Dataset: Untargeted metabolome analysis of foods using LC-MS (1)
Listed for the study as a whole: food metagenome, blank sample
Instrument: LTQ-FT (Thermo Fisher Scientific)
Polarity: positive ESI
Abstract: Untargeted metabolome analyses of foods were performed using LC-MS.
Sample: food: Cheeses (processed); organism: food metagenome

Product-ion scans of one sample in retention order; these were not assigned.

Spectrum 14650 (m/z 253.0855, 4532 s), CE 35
| m/z | rel. int. |
|---|---|
| 103.0192 | 6 |
| 128.8453 | 14 |
| 150.9528 | 100 |
| 151.9086 | 16 |
| 154.8767 | 6 |
| 185.1679 | 11 |
| 192.9409 | 10 |
| 197.0920 | 21 |
| 206.9518 | 9 |
| 211.2363 | 10 |
| 217.1605 | 7 |
| 225.2370 | 35 |
| 235.1641 | 65 |
| 237.7890 | 17 |

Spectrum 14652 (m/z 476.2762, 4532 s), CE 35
| m/z | rel. int. |
|---|---|
| 335.3535 | 33 |
| 336.3157 | 51 |
| 416.2070 | 8 |
| 458.2377 | 43 |
| 459.3367 | 100 |

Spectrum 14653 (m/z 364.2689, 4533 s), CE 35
| m/z | rel. int. |
|---|---|
| 185.1180 | 37 |
| 197.1443 | 31 |
| 203.1866 | 13 |
| 219.1905 | 14 |
| 252.9870 | 14 |
| 259.2299 | 12 |
| 275.0831 | 25 |
| 277.3489 | 19 |
| 293.2256 | 28 |
| 295.2673 | 18 |
| 319.2784 | 38 |
| 328.3188 | 36 |
| 346.1418 | 100 |
| 347.2049 | 11 |

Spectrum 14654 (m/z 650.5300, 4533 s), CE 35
| m/z | rel. int. |
|---|---|
| 184.0423 | 57 |
| 247.3022 | 21 |
| 295.2216 | 9 |
| 318.2090 | 11 |
| 365.3563 | 14 |
| 509.5339 | 53 |
| 544.8753 | 33 |
| 564.0005 | 18 |
| 568.7628 | 100 |
| 579.4745 | 11 |
| 601.2628 | 18 |
| 612.0917 | 8 |
| 632.1896 | 40 |
| 641.4499 | 31 |

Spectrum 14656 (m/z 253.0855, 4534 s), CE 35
| m/z | rel. int. |
|---|---|
| 122.8857 | 6 |
| 128.9056 | 10 |
| 151.0233 | 100 |
| 151.9731 | 6 |
| 169.1551 | 5 |
| 179.1507 | 5 |
| 193.2353 | 8 |
| 196.9508 | 6 |
| 211.2073 | 13 |
| 217.1486 | 6 |
| 225.0760 | 14 |
| 235.1702 | 68 |
| 237.9352 | 44 |
| 239.2796 | 7 |

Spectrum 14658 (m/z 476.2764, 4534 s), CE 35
| m/z | rel. int. |
|---|---|
| 335.2918 | 22 |
| 336.2968 | 54 |
| 415.3086 | 7 |
| 416.2585 | 7 |
| 458.3114 | 51 |
| 459.3203 | 100 |

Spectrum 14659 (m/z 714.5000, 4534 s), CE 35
| m/z | rel. int. |
|---|---|
| 350.3171 | 5 |
| 573.5550 | 100 |

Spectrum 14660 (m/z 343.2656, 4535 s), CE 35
| m/z | rel. int. |
|---|---|
| 307.1827 | 5 |
| 325.2859 | 100 |

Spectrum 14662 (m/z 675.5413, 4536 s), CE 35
| m/z | rel. int. |
|---|---|
| 293.0311 | 23 |
| 313.0044 | 39 |
| 351.2866 | 34 |
| 395.2537 | 53 |
| 463.3085 | 31 |
| 478.4005 | 33 |
| 495.5372 | 40 |
| 534.5292 | 35 |
| 565.8677 | 64 |
| 589.7356 | 29 |
| 617.3180 | 80 |
| 640.7573 | 100 |
| 657.6206 | 62 |
| 658.4112 | 55 |

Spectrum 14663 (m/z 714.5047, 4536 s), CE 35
| m/z | rel. int. |
|---|---|
| 311.2656 | 5 |
| 573.5137 | 100 |
| 672.8663 | 4 |

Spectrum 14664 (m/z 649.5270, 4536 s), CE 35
| m/z | rel. int. |
|---|---|
| 184.1290 | 51 |
| 192.0690 | 23 |
| 318.2286 | 17 |
| 387.3681 | 20 |
| 409.4339 | 19 |
| 478.3419 | 18 |
| 509.4742 | 100 |
| 521.3683 | 12 |
| 531.6533 | 47 |
| 567.1473 | 99 |
| 573.3779 | 11 |
| 578.6968 | 12 |
| 632.4599 | 26 |
| 638.4794 | 11 |

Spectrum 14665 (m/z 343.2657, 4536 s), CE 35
| m/z | rel. int. |
|---|---|
| 325.2461 | 100 |

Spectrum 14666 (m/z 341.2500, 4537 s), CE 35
| m/z | rel. int. |
|---|---|
| 211.1385 | 7 |
| 323.2968 | 100 |

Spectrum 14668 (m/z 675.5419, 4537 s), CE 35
| m/z | rel. int. |
|---|---|
| 337.3696 | 21 |
| 435.4104 | 14 |
| 509.1611 | 24 |
| 540.3630 | 51 |
| 587.4674 | 15 |
| 614.3628 | 39 |
| 631.7135 | 32 |
| 657.7365 | 100 |
| 658.4797 | 30 |

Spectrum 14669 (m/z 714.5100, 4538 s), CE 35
| m/z | rel. int. |
|---|---|
| 527.1883 | 8 |
| 573.5091 | 100 |

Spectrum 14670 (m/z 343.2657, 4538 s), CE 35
| m/z | rel. int. |
|---|---|
| 307.2195 | 4 |
| 325.3524 | 100 |

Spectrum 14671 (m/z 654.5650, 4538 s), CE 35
| m/z | rel. int. |
|---|---|
| 355.2355 | 76 |
| 381.2989 | 22 |
| 383.4435 | 12 |
| 409.4762 | 45 |
| 411.4807 | 4 |
| 521.6256 | 4 |
| 535.4253 | 7 |
| 540.9343 | 6 |
| 549.4488 | 100 |
| 569.5710 | 5 |
| 571.9377 | 4 |
| 624.4170 | 6 |
| 636.5009 | 8 |
| 637.5389 | 7 |

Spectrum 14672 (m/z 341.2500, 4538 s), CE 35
| m/z | rel. int. |
|---|---|
| 305.2431 | 7 |
| 323.3383 | 100 |

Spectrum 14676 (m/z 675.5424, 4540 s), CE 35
| m/z | rel. int. |
|---|---|
| 307.8341 | 14 |
| 361.2828 | 17 |
| 390.2272 | 17 |
| 401.4446 | 21 |
| 425.7735 | 15 |
| 507.3324 | 13 |
| 533.4357 | 27 |
| 573.5222 | 51 |
| 589.9558 | 49 |
| 628.8178 | 18 |
| 629.5578 | 17 |
| 634.6541 | 14 |
| 657.2531 | 100 |
| 658.1078 | 42 |

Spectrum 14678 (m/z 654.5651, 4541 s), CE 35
| m/z | rel. int. |
|---|---|
| 355.3865 | 100 |
| 381.4161 | 15 |
| 383.3798 | 6 |
| 409.2826 | 62 |
| 521.7476 | 4 |
| 549.5480 | 97 |
| 609.9871 | 13 |
| 625.4849 | 6 |
| 631.7714 | 10 |
| 636.2728 | 31 |
| 637.6701 | 9 |

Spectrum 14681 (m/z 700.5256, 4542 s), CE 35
| m/z | rel. int. |
|---|---|
| 337.3451 | 31 |
| 364.3999 | 100 |
| 682.5842 | 12 |

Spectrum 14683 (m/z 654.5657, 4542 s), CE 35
| m/z | rel. int. |
|---|---|
| 355.3041 | 100 |
| 381.2114 | 18 |
| 383.3815 | 26 |
| 409.3242 | 58 |
| 475.2372 | 6 |
| 484.8208 | 6 |
| 521.5444 | 13 |
| 549.5527 | 95 |
| 562.1804 | 8 |
| 605.6137 | 7 |
| 619.3611 | 16 |
| 637.2491 | 20 |

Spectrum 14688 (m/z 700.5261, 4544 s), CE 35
| m/z | rel. int. |
|---|---|
| 337.3474 | 23 |
| 364.4026 | 100 |
| 682.5397 | 9 |

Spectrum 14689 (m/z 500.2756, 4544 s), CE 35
| m/z | rel. int. |
|---|---|
| 171.1753 | 4 |
| 359.3121 | 32 |
| 413.1847 | 7 |
| 437.8865 | 4 |
| 482.2987 | 100 |
| 490.7530 | 4 |

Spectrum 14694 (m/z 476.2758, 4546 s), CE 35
| m/z | rel. int. |
|---|---|
| 335.4143 | 66 |
| 361.0854 | 6 |
| 415.2382 | 10 |
| 426.9506 | 5 |
| 430.3614 | 4 |
| 458.2354 | 100 |

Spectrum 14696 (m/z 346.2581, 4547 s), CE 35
| m/z | rel. int. |
|---|---|
| 122.1627 | 20 |
| 141.1406 | 20 |
| 193.0266 | 12 |
| 223.2390 | 21 |
| 232.9870 | 23 |
| 275.2208 | 45 |
| 279.1972 | 20 |
| 280.8866 | 29 |
| 293.1063 | 44 |
| 297.0673 | 100 |
| 305.2233 | 25 |
| 310.2770 | 67 |
| 311.1450 | 90 |
| 320.6779 | 29 |

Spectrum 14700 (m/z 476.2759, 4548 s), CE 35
| m/z | rel. int. |
|---|---|
| 335.2512 | 63 |
| 415.0954 | 8 |
| 458.2746 | 100 |

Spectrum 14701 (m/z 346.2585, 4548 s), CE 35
| m/z | rel. int. |
|---|---|
| 127.0787 | 12 |
| 178.9932 | 10 |
| 221.2076 | 9 |
| 225.2585 | 10 |
| 226.8516 | 13 |
| 235.0424 | 14 |
| 241.2585 | 35 |
| 275.2312 | 39 |
| 293.1269 | 56 |
| 297.0753 | 38 |
| 311.2582 | 15 |
| 315.1443 | 22 |
| 328.3493 | 100 |
| 329.3311 | 15 |

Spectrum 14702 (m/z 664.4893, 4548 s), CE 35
| m/z | rel. int. |
|---|---|
| 523.5590 | 100 |
| 583.5795 | 4 |

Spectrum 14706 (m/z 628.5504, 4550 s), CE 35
| m/z | rel. int. |
|---|---|
| 277.1409 | 4 |
| 355.3434 | 100 |
| 383.4025 | 53 |
| 475.2154 | 4 |
| 522.3257 | 5 |
| 523.5861 | 97 |
| 588.6318 | 6 |
| 610.2797 | 9 |
| 611.2902 | 8 |
